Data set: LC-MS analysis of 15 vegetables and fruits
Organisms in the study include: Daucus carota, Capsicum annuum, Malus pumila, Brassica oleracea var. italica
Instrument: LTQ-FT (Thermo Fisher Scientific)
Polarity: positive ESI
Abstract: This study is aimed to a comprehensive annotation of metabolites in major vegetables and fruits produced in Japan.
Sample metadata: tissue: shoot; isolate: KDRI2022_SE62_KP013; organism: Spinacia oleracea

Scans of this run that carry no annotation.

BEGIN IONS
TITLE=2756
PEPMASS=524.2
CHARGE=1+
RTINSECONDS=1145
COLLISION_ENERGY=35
165.1 11
182.1 100
183.9 1
235.1 3
245.0 2
292.7 2
310.9 1
343.0 2
343.9 2
362.0 7
444.4 1
458.8 3
506.3 8
END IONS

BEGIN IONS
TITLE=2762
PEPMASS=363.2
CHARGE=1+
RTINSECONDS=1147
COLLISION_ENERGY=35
135.9 4
136.9 3
142.0 3
146.7 2
149.0 2
151.9 7
165.0 15
165.9 12
182.0 100
182.9 93
203.1 1
214.9 2
217.2 1
271.9 2
300.2 2
303.9 2
318.1 7
319.2 5
323.1 2
333.0 5
346.0 12
347.2 4
END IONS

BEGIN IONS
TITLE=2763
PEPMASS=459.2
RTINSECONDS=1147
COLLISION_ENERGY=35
165.0 3
176.9 3
182.0 23
182.9 2
194.1 4
224.0 4
259.8 39
277.8 100
278.4 2
309.3 11
325.1 4
340.9 3
353.0 3
359.2 3
368.9 13
383.0 5
387.0 3
413.2 16
423.5 5
432.1 2
439.4 3
441.1 9
END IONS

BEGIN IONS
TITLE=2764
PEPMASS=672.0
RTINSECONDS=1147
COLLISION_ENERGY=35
322.0 45
455.4 32
500.7 100
508.5 23
522.4 32
544.4 50
574.3 76
628.6 13
643.6 62
653.3 67
END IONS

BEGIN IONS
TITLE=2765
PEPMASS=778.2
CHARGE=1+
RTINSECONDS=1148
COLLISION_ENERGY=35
310.3 6
326.2 2
371.6 1
444.7 3
579.5 2
597.0 100
597.8 9
671.9 1
END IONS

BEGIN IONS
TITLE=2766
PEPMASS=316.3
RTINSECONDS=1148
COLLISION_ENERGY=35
118.0 1
182.0 4
199.2 100
244.0 2
298.0 2
END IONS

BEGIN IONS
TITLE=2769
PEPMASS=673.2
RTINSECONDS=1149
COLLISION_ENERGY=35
325.6 47
349.3 100
490.9 92
500.1 35
537.1 52
544.4 54
583.6 66
593.4 88
608.1 45
629.6 54
END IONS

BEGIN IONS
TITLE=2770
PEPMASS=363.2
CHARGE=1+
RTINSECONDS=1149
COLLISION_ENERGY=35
123.2 2
136.0 8
152.0 13
156.1 2
164.8 7
165.8 16
181.9 96
183.1 100
258.4 2
268.2 3
271.7 1
274.2 3
292.0 1
303.4 2
317.9 3
318.7 3
319.3 5
328.3 2
340.3 2
346.0 2
347.2 4
354.9 3
END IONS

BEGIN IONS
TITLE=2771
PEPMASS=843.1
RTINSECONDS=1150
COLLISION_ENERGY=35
346.0 27
465.0 34
484.8 11
499.2 15
508.7 27
555.9 7
587.7 25
594.4 31
617.7 15
646.9 8
661.9 100
744.6 8
752.6 17
END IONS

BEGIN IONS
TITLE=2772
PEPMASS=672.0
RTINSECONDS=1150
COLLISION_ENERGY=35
265.2 82
282.1 43
373.4 43
442.4 23
460.4 99
490.1 100
491.0 70
582.2 27
593.3 98
END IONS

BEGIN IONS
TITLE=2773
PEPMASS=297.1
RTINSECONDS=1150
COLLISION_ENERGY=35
279.2 3
281.0 100
END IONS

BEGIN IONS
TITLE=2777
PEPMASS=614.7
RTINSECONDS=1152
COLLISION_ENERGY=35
354.9 13
356.2 16
356.9 39
412.7 11
423.4 56
432.9 44
484.5 48
485.2 100
486.0 34
550.2 18
552.9 14
568.6 21
570.0 32
597.7 42
END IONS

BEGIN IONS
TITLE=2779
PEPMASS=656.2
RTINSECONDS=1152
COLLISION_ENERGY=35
184.9 11
232.9 2
255.1 28
258.8 8
269.2 2
275.1 8
285.0 17
304.7 24
322.8 27
325.0 100
325.7 5
342.8 13
373.2 2
456.9 50
474.9 25
558.2 4
565.5 20
610.0 3
635.9 6
638.3 2
639.1 8
END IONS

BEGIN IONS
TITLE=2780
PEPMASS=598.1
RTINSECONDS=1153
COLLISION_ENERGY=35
327.1 2
415.7 2
417.2 100
418.2 1
END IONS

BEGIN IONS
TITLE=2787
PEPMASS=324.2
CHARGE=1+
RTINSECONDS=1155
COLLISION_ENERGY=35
212.0 3
268.1 100
END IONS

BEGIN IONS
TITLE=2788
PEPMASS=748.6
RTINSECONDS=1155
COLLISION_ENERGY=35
488.6 31
522.0 9
547.0 16
566.1 36
568.0 19
586.1 100
643.0 26
649.7 32
692.8 49
700.0 18
702.2 22
703.5 28
END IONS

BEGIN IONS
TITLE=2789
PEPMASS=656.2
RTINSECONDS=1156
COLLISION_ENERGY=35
231.0 4
255.0 18
261.2 4
268.7 5
277.1 6
278.8 17
285.2 6
292.8 2
295.0 3
304.8 8
306.5 8
307.2 6
322.4 16
323.0 44
325.1 100
342.9 34
457.1 42
473.1 4
474.6 35
513.6 8
550.2 3
612.2 3
END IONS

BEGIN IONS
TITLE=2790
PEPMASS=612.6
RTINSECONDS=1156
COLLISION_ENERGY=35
305.3 23
315.1 25
355.1 47
373.3 5
387.3 26
409.1 38
419.2 30
420.9 15
430.1 55
430.9 77
484.3 52
514.0 76
514.9 20
551.4 7
568.1 12
568.9 54
592.0 17
593.8 10
595.4 100
596.3 37
END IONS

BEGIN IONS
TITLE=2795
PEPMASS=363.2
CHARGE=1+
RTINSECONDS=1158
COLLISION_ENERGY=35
136.0 3
147.0 1
165.0 11
182.0 100
317.2 1
END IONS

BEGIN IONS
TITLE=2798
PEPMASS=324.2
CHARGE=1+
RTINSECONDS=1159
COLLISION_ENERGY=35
212.1 3
268.1 100
END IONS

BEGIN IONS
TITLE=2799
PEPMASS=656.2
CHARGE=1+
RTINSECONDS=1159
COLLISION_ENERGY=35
210.9 2
225.1 2
229.0 2
230.9 8
248.8 4
254.9 17
269.0 3
272.6 7
278.9 8
284.9 11
286.8 10
304.8 2
322.8 34
325.0 100
342.8 20
403.1 4
457.0 19
472.9 2
474.6 9
475.3 3
609.9 6
629.0 3
END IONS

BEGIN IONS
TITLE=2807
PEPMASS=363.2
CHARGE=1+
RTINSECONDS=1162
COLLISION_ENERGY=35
122.9 1
135.9 4
165.0 12
181.9 100
317.1 2
345.2 1
END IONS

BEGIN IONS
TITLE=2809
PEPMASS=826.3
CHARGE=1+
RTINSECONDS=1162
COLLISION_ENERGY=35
234.3 24
286.8 5
305.1 41
323.2 9
382.0 29
415.1 16
425.0 6
440.4 13
479.4 11
486.0 100
554.8 6
573.4 5
590.8 8
605.1 16
624.1 12
645.1 31
651.9 25
727.8 14
736.3 16
782.0 6
807.9 8
808.9 14
END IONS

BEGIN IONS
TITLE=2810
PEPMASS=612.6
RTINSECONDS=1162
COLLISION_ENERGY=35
309.1 14
319.4 19
326.1 32
355.1 27
358.1 25
372.1 17
420.1 32
429.8 28
431.2 27
431.9 32
448.5 19
470.6 30
481.2 47
484.3 17
498.2 21
514.1 100
516.2 24
539.0 14
550.5 22
594.3 25
595.4 23
596.2 25
END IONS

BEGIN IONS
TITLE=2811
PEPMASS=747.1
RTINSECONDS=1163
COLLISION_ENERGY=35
260.2 9
387.2 19
454.3 43
519.3 7
566.1 100
624.1 29
649.0 79
729.2 29
END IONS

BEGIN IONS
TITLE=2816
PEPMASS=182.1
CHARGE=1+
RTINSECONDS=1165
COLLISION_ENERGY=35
136.0 23
164.9 100
END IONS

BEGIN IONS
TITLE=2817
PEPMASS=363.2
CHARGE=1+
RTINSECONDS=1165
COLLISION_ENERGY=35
136.0 6
147.0 1
165.0 11
182.0 100
316.2 1
317.3 1
345.1 2
END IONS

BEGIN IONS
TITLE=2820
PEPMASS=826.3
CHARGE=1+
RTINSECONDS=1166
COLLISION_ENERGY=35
258.9 28
269.0 11
287.2 9
305.1 100
333.0 14
382.2 19
397.0 15
424.2 5
450.7 14
479.0 6
482.8 3
484.2 10
485.9 5
528.2 16
602.9 29
627.0 13
636.1 4
645.1 8
662.2 5
807.9 51
END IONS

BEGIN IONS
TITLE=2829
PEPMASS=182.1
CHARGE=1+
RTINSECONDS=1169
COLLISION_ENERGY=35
135.9 25
164.9 100
END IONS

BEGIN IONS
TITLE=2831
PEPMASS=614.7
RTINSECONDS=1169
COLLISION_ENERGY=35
353.3 11
355.1 7
357.1 15
386.0 39
415.0 11
423.4 14
428.2 35
433.0 31
434.0 19
456.2 16
478.2 14
482.4 33
484.2 28
485.3 100
516.8 14
523.3 14
530.0 21
539.3 10
543.0 11
552.0 10
596.0 35
597.7 18
END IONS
